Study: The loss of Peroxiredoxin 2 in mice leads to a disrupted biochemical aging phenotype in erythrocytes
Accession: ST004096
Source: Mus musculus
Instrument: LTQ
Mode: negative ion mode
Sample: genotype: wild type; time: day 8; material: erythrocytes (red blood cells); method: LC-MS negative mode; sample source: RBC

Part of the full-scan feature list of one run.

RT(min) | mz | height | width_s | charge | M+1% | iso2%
5.80 | 280.4 | 5.2e3 | 8 | - | - | -
5.80 | 422.3 | 4.2e3 | 4 | - | - | -
5.80 | 386.8 | 3.7e3 | 5 | - | - | -
5.80 | 715.7 | 3.5e3 | 6 | - | - | -
5.80 | 240.2 | 3.5e3 | 4 | - | - | -
5.80 | 842.4 | 3.4e3 | 8 | - | - | -
5.80 | 194.3 | 3.3e3 | 10 | - | - | -
5.80 | 855.5 | 3.1e3 | 3 | - | - | -
5.80 | 786.5 | 1.2e4 | 7 | 1 | 71 | -
5.80 | 650.7 | 1.0e4 | 3 | - | - | -
5.80 | 848.2 | 8.6e3 | 10 | - | - | -
5.80 | 604.1 | 6.6e3 | 2 | - | - | -
5.80 | 869.4 | 5.7e3 | 2 | - | - | -
5.80 | 765.0 | 5.7e3 | 3 | - | - | -
5.80 | 474.7 | 5.6e3 | 6 | - | - | -
5.80 | 738.6 | 5.3e3 | 11 | - | - | -
5.80 | 710.3 | 5.2e3 | 7 | - | - | -
5.80 | 393.0 | 5.2e3 | 3 | - | - | -
5.80 | 538.6 | 5.2e3 | 3 | 1 | 46 | -
5.80 | 378.3 | 5.2e3 | 2 | - | - | -
5.80 | 696.5 | 4.5e3 | 5 | - | - | -
5.80 | 653.8 | 3.7e3 | 4 | - | - | -
5.80 | 302.4 | 3.6e3 | 13 | - | - | -
5.80 | 400.1 | 3.3e3 | 3 | - | - | -
5.80 | 891.6 | 2.6e3 | 10 | - | - | -
5.80 | 907.8 | 2.5e3 | 2 | - | - | -
5.81 | 774.7 | 1.1e4 | 11 | - | - | -
5.81 | 556.2 | 1.0e4 | 2 | - | - | -
5.81 | 477.8 | 9.7e3 | 3 | - | - | -
5.81 | 424.4 | 8.0e3 | 9 | - | - | -
5.81 | 651.7 | 7.1e3 | 12 | - | - | -
5.81 | 777.7 | 3.8e3 | 4 | - | - | -
5.81 | 324.4 | 3.4e3 | 2 | - | - | -
5.81 | 864.6 | 2.0e3 | 4 | - | - | -
5.81 | 551.5 | 1.9e3 | 3 | - | - | -
5.82 | 420.5 | 1.1e4 | 16 | - | - | -
5.82 | 243.2 | 8.6e3 | 5 | - | - | -
5.82 | 233.3 | 7.5e3 | 7 | - | - | -
5.82 | 497.3 | 6.0e3 | 3 | - | - | -
5.82 | 909.6 | 5.6e3 | 6 | - | - | -
5.82 | 779.5 | 4.7e3 | 17 | 1 | 78 | -
5.82 | 394.4 | 3.4e3 | 5 | - | - | -
5.82 | 307.2 | 3.3e3 | 7 | - | - | -
5.82 | 780.3 | 3.1e3 | 4 | - | - | -
5.82 | 540.6 | 3.0e3 | 3 | - | - | -
5.82 | 499.3 | 2.7e3 | 4 | - | - | -
5.82 | 483.4 | 2.5e3 | 3 | - | - | -
5.82 | 782.6 | 2.3e3 | 3 | - | - | -
5.82 | 822.3 | 8.9e3 | 18 | - | - | -
5.82 | 720.6 | 7.5e3 | 8 | - | - | -
5.82 | 707.2 | 7.2e3 | 3 | - | - | -
5.82 | 431.5 | 6.0e3 | 3 | - | - | -
5.82 | 688.1 | 5.8e3 | 3 | - | - | -
5.82 | 706.3 | 4.9e3 | 7 | - | - | -
5.82 | 401.1 | 4.0e3 | 3 | - | - | -
5.82 | 296.5 | 3.7e3 | 4 | - | - | -
5.82 | 465.6 | 3.6e3 | 5 | - | - | -
5.82 | 633.7 | 3.4e3 | 5 | - | - | -
5.83 | 451.4 | 1.1e4 | 3 | - | - | -
5.83 | 793.6 | 1.1e4 | 12 | - | - | -
5.83 | 845.4 | 9.1e3 | 7 | - | - | -
5.83 | 363.4 | 4.1e3 | 10 | - | - | -
5.83 | 557.1 | 3.6e3 | 2 | - | - | -
5.83 | 202.2 | 2.7e3 | 3 | - | - | -
5.83 | 670.5 | 2.3e3 | 3 | - | - | -
5.83 | 549.6 | 2.1e3 | 4 | - | - | -
5.83 | 140.2 | 2.0e3 | 6 | - | - | -
5.83 | 289.2 | 1.9e3 | 4 | - | - | -
5.84 | 580.1 | 1.2e4 | 2 | - | - | -
5.84 | 353.4 | 8.5e3 | 5 | - | - | -
5.84 | 328.9 | 8.2e3 | 5 | - | - | -
5.84 | 882.1 | 7.8e3 | 5 | - | - | -
5.84 | 747.6 | 5.1e3 | 3 | - | - | -
5.84 | 408.4 | 4.7e3 | 5 | - | - | -
5.84 | 416.4 | 4.7e3 | 3 | - | - | -
5.84 | 508.2 | 4.5e3 | 3 | - | - | -
5.84 | 111.1 | 4.4e3 | 7 | - | - | -
5.84 | 455.2 | 4.3e3 | 4 | - | - | -
5.84 | 581.8 | 3.8e3 | 3 | - | - | -
5.84 | 675.6 | 3.6e3 | 3 | - | - | -
5.84 | 849.4 | 3.1e3 | 2 | - | - | -
5.84 | 901.7 | 2.7e3 | 5 | - | - | -
5.85 | 372.8 | 1.1e4 | 11 | - | - | -
5.85 | 888.1 | 1.0e4 | 12 | - | - | -
5.85 | 883.2 | 8.0e3 | 4 | - | - | -
5.85 | 868.0 | 5.3e3 | 4 | - | - | -
5.85 | 374.1 | 5.3e3 | 3 | - | - | -
5.85 | 702.7 | 3.9e3 | 12 | - | - | -
5.85 | 768.3 | 3.9e3 | 5 | - | - | -
5.85 | 601.5 | 2.6e3 | 4 | - | - | -
5.85 | 460.4 | 8.4e3 | 4 | - | - | -
5.85 | 691.7 | 5.2e3 | 12 | - | - | -
5.85 | 872.1 | 4.8e3 | 6 | - | - | -
5.85 | 437.5 | 4.6e3 | 10 | - | - | -
5.85 | 275.1 | 4.3e3 | 3 | - | - | -
5.85 | 703.5 | 3.9e3 | 9 | - | - | -
5.85 | 918.8 | 3.5e3 | 4 | - | - | -
5.85 | 244.2 | 3.4e3 | 10 | - | - | -
5.85 | 613.3 | 3.1e3 | 2 | - | - | -
5.86 | 883.5 | 9.3e3 | 3 | - | - | -
